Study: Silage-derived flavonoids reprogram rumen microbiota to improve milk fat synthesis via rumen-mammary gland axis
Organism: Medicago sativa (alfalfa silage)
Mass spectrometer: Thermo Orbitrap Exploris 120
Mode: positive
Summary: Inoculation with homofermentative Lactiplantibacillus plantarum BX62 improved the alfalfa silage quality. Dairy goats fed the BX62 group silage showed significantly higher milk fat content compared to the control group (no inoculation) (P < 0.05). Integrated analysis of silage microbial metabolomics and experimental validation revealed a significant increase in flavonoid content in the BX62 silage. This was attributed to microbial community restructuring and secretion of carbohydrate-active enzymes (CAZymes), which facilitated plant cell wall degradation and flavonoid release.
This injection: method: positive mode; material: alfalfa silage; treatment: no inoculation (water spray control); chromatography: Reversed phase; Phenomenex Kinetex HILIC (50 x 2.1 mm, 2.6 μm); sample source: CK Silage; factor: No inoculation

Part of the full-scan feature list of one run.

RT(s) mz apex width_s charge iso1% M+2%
251 265.2161 2.6e6 5 - - -
251 189.1636 2.4e6 6 - - -
251 941.5114 2.3e6 2 1 45 -
251 207.1742 2.3e6 4 - - -
251 99.0551 2.1e6 2 - - -
251 201.1636 2.0e6 5 - - -
251 209.1534 2.0e6 6 - - -
251 580.3634 1.8e6 3 - - -
251 207.1378 1.8e6 5 - - -
251 352.2469 1.7e6 6 - - -
251 203.1429 1.7e6 3 - - -
251 363.1775 1.6e6 3 - - -
251 173.1322 1.5e6 5 - - -
251 963.4926 1.4e6 2 - - -
251 353.2675 1.3e6 5 - - -
252 408.2741 5.7e6 4 1 29 -
252 635.4148 5.0e6 8 1 45 11
252 259.2053 4.8e6 4 1 23 -
252 237.1846 3.8e6 4 1 18 -
252 935.4970 3.2e6 4 1 51 -
252 685.3556 1.8e6 3 1 45 -
252 469.3313 1.7e6 3 - - -
252 809.4312 1.3e6 3 - - -
252 645.4326 5.6e6 3 1 45 15
252 605.4411 3.1e6 4 1 42 -
252 645.3636 2.0e6 3 - - -
252 663.3730 1.9e6 3 1 49 -
252 239.1640 1.6e6 7 - - -
252 288.2532 3.3e6 3 - - -
252 913.5150 1.6e6 4 1 71 -
252 199.1326 1.3e6 5 - - -
252 929.5095 1.3e6 3 - - -
253 375.2140 8.0e6 6 1 21 -
253 351.1930 7.5e6 4 1 18 7
253 181.1221 6.1e6 4 1 14 -
253 418.3889 5.9e6 3 1 27 -
253 617.4035 5.5e6 9 1 35 -
253 341.2684 9.0e6 5 1 20 -
253 423.3620 5.8e6 10 1 34 -
253 370.2585 3.9e6 4 1 25 -
253 599.3925 3.9e6 9 1 35 -
253 781.4731 3.6e6 9 1 47 -
253 472.2916 2.0e6 4 1 31 -
253 253.1619 1.7e6 3 - - -
253 283.2054 1.4e6 6 - - -
253 195.1377 4.1e6 16 1 18 -
253 421.3463 2.6e6 4 1 28 -
253 407.2401 2.5e6 6 1 27 -
253 369.2620 1.6e6 4 - - -
253 659.4131 1.5e6 3 1 39 -
253 474.3067 1.3e6 13 - - -
254 277.1796 8.5e6 3 1 18 -
254 279.1565 4.4e6 4 1 14 -
254 344.2428 3.5e6 6 - - -
254 307.2630 2.9e6 5 1 19 -
254 257.1749 2.7e6 4 - - -
254 365.1723 2.4e6 3 - - -
254 412.3054 1.7e6 4 1 34 -
254 393.2039 1.5e6 9 - - -
254 372.2742 6.2e6 5 1 24 -
254 347.2555 5.3e6 4 1 23 -
254 327.2165 2.7e6 4 1 22 -
254 627.2812 2.4e6 3 1 39 -
254 402.2849 1.4e6 5 - - -
254 177.1271 1.3e6 11 - - -
255 104.8373 2.2e6 7 - - -
255 290.2111 1.3e6 4 - - -
255 444.2964 1.2e6 4 - - -
255 241.1796 9.3e6 4 1 14 -
255 347.2192 4.4e6 5 1 22 -
255 389.2298 3.0e6 4 - - -
255 347.1617 2.6e6 3 - - -
255 397.2350 2.6e6 4 1 22 -
255 201.1483 2.2e6 6 - - -
255 515.3709 1.6e6 7 1 41 -
255 223.1327 1.5e6 3 - - -
255 343.2258 1.3e6 7 - - -
255 121.1221 1.2e6 78 - - -
255 376.3055 9.3e6 3 1 24 -
255 323.2214 8.8e6 3 1 20 -
255 349.2353 6.1e6 4 1 18 -
255 251.2003 5.1e6 4 1 16 -
255 391.2455 3.8e6 7 1 22 -
255 342.2626 3.1e6 3 1 21 -
256 351.2525 7.2e6 4 1 18 -
256 327.2528 3.2e6 4 - - -
256 373.1985 2.6e6 3 1 17 -
256 273.1847 5.1e6 8 - - -
256 402.3212 3.4e6 7 - - -
256 269.2110 3.4e6 3 1 18 -
256 225.1846 3.1e6 3 - - -
256 289.2523 3.0e6 5 1 27 -
256 265.1776 2.2e6 3 - - -
256 332.2213 1.6e6 3 - - -
256 284.3309 5.0e6 14 - - -
256 286.3102 4.0e6 4 1 20 -
256 309.2421 3.3e6 5 1 20 -
256 416.3004 2.9e6 4 1 27 -
256 243.1951 2.8e6 3 - - -
256 179.1428 2.7e6 3 - - -
